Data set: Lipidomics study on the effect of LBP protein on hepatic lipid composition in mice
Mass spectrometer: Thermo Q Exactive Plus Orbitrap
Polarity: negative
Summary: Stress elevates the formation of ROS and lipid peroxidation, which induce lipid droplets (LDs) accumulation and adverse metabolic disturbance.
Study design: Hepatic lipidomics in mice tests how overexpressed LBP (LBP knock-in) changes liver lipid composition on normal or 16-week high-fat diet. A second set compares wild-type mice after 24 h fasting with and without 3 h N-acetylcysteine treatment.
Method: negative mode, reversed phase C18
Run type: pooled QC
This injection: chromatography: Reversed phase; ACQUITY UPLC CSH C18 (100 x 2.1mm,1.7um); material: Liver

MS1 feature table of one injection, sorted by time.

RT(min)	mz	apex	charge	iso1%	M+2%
11.13	236.1051	3.0e5	-	-	-
11.13	810.6168	1.8e5	-	-	-
11.13	242.9434	1.7e5	-	-	-
11.13	242.1759	1.3e5	-	-	-
11.13	207.0656	1.1e5	-	-	-
11.13	309.2071	1.1e5	-	-	-
11.15	249.9779	8.2e5	-	-	-
11.15	808.4441	6.6e5	-	-	-
11.15	235.9258	5.5e5	-	-	-
11.15	855.5960	5.2e5	-	-	-
11.15	914.6334	2.9e5	-	-	-
11.15	1211.8861	2.5e5	-	-	-
11.15	480.3096	2.1e5	-	-	-
11.15	299.9191	1.2e5	-	-	-
11.18	208.0645	1.2e6	-	-	-
11.18	782.5705	1.1e6	1	47	-
11.18	825.6036	9.6e5	1	57	-
11.18	767.6047	9.4e5	1	42	-
11.18	760.5661	2.4e5	-	-	-
11.18	1336.0338	1.8e5	-	-	-
11.18	858.5286	1.5e5	-	-	-
11.18	775.5475	1.4e5	-	-	-
11.18	243.1963	1.0e5	-	-	-
11.18	339.1997	9.1e4	-	-	-
11.18	311.1686	8.8e4	-	-	-
11.20	826.6437	9.8e5	1	60	14
11.20	880.5299	5.0e5	1	61	17
11.20	1310.0999	2.8e5	1	79	-
11.20	793.3961	1.5e5	-	-	-
11.20	880.6041	1.3e5	-	-	-
11.20	740.5592	1.1e5	-	-	-
11.20	741.5947	8.9e4	-	-	-
11.20	325.2169	8.8e4	-	-	-
11.20	689.5361	8.8e4	-	-	-
11.22	717.4403	8.2e5	-	-	-
11.22	714.5445	6.7e5	1	48	-
11.22	1211.7508	6.1e5	1	67	-
11.22	816.6128	5.6e5	-	-	-
11.22	1490.1167	4.2e5	1	77	-
11.22	832.6591	1.9e5	-	-	-
11.22	759.5671	1.6e5	-	-	-
11.22	1512.0982	1.6e5	-	-	-
11.22	719.4461	1.6e5	-	-	-
11.22	795.3962	1.5e5	-	-	-
11.22	828.5173	1.4e5	-	-	-
11.22	572.4821	1.3e5	-	-	-
11.22	1235.7480	1.2e5	-	-	-
11.22	677.4920	1.0e5	-	-	-
11.22	267.1964	8.2e4	-	-	-
11.24	817.6125	8.5e5	1	47	15
11.24	629.5304	5.9e5	-	-	-
11.24	868.6100	4.3e5	1	45	-
11.24	1500.1832	3.6e5	1	115	-
11.24	590.5521	2.7e5	-	-	-
11.24	698.5488	2.5e5	1	65	-
11.24	704.5461	2.0e5	1	44	-
11.24	918.6598	1.7e5	-	-	-
11.24	481.4262	1.6e5	-	-	-
11.24	731.5278	1.5e5	-	-	-
11.24	491.3594	1.4e5	-	-	-
11.24	807.5946	1.4e5	-	-	-
11.24	888.5739	1.4e5	-	-	-
11.24	729.5257	1.3e5	-	-	-
11.24	754.6207	1.3e5	-	-	-
11.24	948.5182	1.2e5	-	-	-
11.24	837.5437	1.1e5	-	-	-
11.24	779.4018	9.9e4	-	-	-
11.24	658.5452	8.4e4	-	-	-
11.26	679.5634	1.3e6	-	-	-
11.26	805.6444	1.0e6	1	45	12
11.26	862.5586	9.9e5	1	45	19
11.26	1174.2918	6.3e5	1	90	69
11.26	1173.2912	4.9e5	-	-	-
11.26	703.5080	4.5e5	1	49	39
11.26	223.0279	3.2e5	-	-	-
11.26	239.0595	2.8e5	-	-	-
11.26	313.0785	1.9e5	-	-	-
11.26	730.5284	1.8e5	-	-	-
11.26	616.5680	1.7e5	-	-	-
11.26	930.5470	1.3e5	-	-	-
11.26	713.5366	1.0e5	-	-	-
11.29	906.6352	1.3e6	1	56	22
11.29	892.6440	9.1e5	1	55	20
11.29	757.5440	4.0e5	1	56	-
11.29	761.5911	1.5e5	-	-	-
11.29	809.5908	9.6e4	-	-	-
11.31	868.6484	2.7e5	-	-	-
11.31	1550.8917	1.5e5	1	103	-
11.33	842.6291	1.0e6	-	-	-
11.33	1127.7326	6.5e5	1	70	29
11.33	869.6486	5.5e5	1	53	-
11.33	838.5591	3.6e5	1	48	-
11.33	1002.7103	1.7e5	1	81	-
11.33	658.4977	1.0e5	-	-	-
11.33	232.9313	9.5e4	-	-	-
11.36	705.5791	1.3e6	1	49	11
11.36	911.6486	1.0e6	1	54	18
11.36	680.5620	7.0e5	1	44	-
11.36	1034.7385	4.9e5	1	46	15
11.36	820.6067	4.9e5	1	56	-
11.36	920.6445	3.5e5	1	61	17
11.36	979.6367	2.3e5	1	55	-
11.36	783.6369	2.3e5	1	54	-
11.36	210.9150	1.7e5	-	-	-
11.36	1163.2837	1.4e5	-	-	-
11.36	211.1660	9.1e4	-	-	-
11.36	1466.9111	8.7e4	-	-	-
11.38	857.6756	1.0e6	1	52	19
11.38	756.5779	6.4e5	1	50	-
11.38	826.6422	6.4e5	1	47	8
11.38	976.6956	5.1e5	1	70	-
11.38	727.6002	2.6e5	1	47	-
11.38	736.5647	1.7e5	1	38	-
11.38	642.5840	1.4e5	-	-	-
11.38	925.6623	9.6e4	-	-	-
11.38	1047.6244	8.2e4	-	-	-
11.40	849.6708	1.4e6	1	53	13
11.40	733.5438	7.7e5	1	49	10
11.40	732.5506	2.0e5	-	-	-
11.40	953.6205	2.0e5	1	55	-
11.40	1008.7208	1.7e5	-	-	-
11.40	917.6585	1.2e5	-	-	-
11.40	679.5091	1.0e5	-	-	-
11.43	885.6336	1.0e6	1	50	14
11.43	866.6277	5.5e5	1	57	-
11.43	884.6392	4.3e5	-	-	-
11.43	669.5132	2.9e5	1	35	-
11.43	757.6236	2.2e5	1	55	-
11.43	766.5756	2.2e5	1	37	-
11.43	761.5953	1.8e5	1	52	-
11.43	204.4111	1.4e5	-	-	-
11.43	1279.8253	1.1e5	1	78	-
11.43	798.5934	1.1e5	-	-	-
11.43	896.5798	1.0e5	-	-	-
11.43	668.5173	1.0e5	-	-	-
11.45	846.6237	1.4e6	1	58	15
11.45	1263.8312	3.7e5	1	73	38
11.45	481.4262	3.2e5	1	35	-
11.45	200.6440	1.4e5	-	-	-
11.47	846.5639	8.1e5	1	48	16
11.47	870.5638	7.4e5	1	51	-
11.47	910.6562	5.6e5	-	-	-
11.47	808.5862	4.3e5	1	49	-
11.47	1219.8050	3.7e5	1	95	44
11.47	801.6423	2.1e5	-	-	-
11.47	938.5522	1.5e5	1	62	-
11.47	787.6090	1.4e5	-	-	-
11.47	740.5605	1.2e5	1	55	-
11.50	624.5580	8.1e5	1	36	-
11.50	609.5582	6.7e5	-	-	-
11.50	869.6783	3.6e5	1	47	-
11.50	614.5297	2.4e5	-	-	-
11.50	914.5517	1.9e5	1	47	-
11.50	566.5520	1.7e5	-	-	-
11.50	896.6384	1.1e5	1	45	-
11.50	599.5295	1.0e5	-	-	-
11.52	629.5483	1.4e6	1	44	11
11.52	680.5434	1.2e6	1	42	-
11.52	752.5605	9.1e5	1	47	-
11.52	726.5356	7.9e5	1	53	-
11.52	651.5689	3.7e5	1	30	-
11.52	860.6001	1.9e5	1	36	-
11.52	873.6749	1.5e5	1	59	-
11.54	1193.7898	4.4e5	1	72	35
11.54	1161.7346	3.6e5	1	76	-
11.54	847.6619	1.9e5	1	60	-
11.54	638.5749	1.2e5	1	49	-
11.57	888.6783	1.7e5	-	-	-
11.57	759.5756	8.8e4	-	-	-
11.59	708.6154	1.0e6	1	48	11
11.59	698.5866	4.4e5	1	57	35
11.59	1178.7795	4.0e5	1	61	27
11.59	894.6604	3.2e5	1	61	20
11.59	1190.7601	2.4e5	1	34	-
11.59	725.6062	1.6e5	1	37	-
11.59	776.6022	1.3e5	1	54	-
11.59	774.5817	9.6e4	1	41	-
11.61	757.5441	1.1e6	-	-	-
11.61	818.6277	6.1e5	1	52	13
11.61	703.5080	5.6e5	1	46	37
11.61	682.5996	4.1e5	1	46	-
11.61	756.5444	2.4e5	-	-	-
11.61	1103.7328	2.2e5	1	67	31
11.61	730.5275	2.2e5	1	41	-
11.61	672.5709	1.7e5	-	-	-
11.61	783.5598	1.4e5	-	-	-
11.61	729.5240	1.3e5	-	-	-
11.61	863.6661	1.2e5	-	-	-
11.61	767.4579	1.1e5	-	-	-
11.61	724.5716	9.1e4	-	-	-
11.64	868.6444	1.3e6	1	56	15
11.64	656.5845	5.8e5	1	47	11
11.64	695.5280	4.9e5	1	39	11
11.64	646.5553	2.2e5	1	49	-
11.64	673.5746	1.8e5	1	51	-
11.64	694.5300	1.2e5	-	-	-
11.64	960.6714	1.2e5	1	46	-
11.64	936.6300	1.1e5	1	49	-
11.64	316.9477	1.1e5	-	-	-
11.66	640.5449	6.4e5	-	-	-
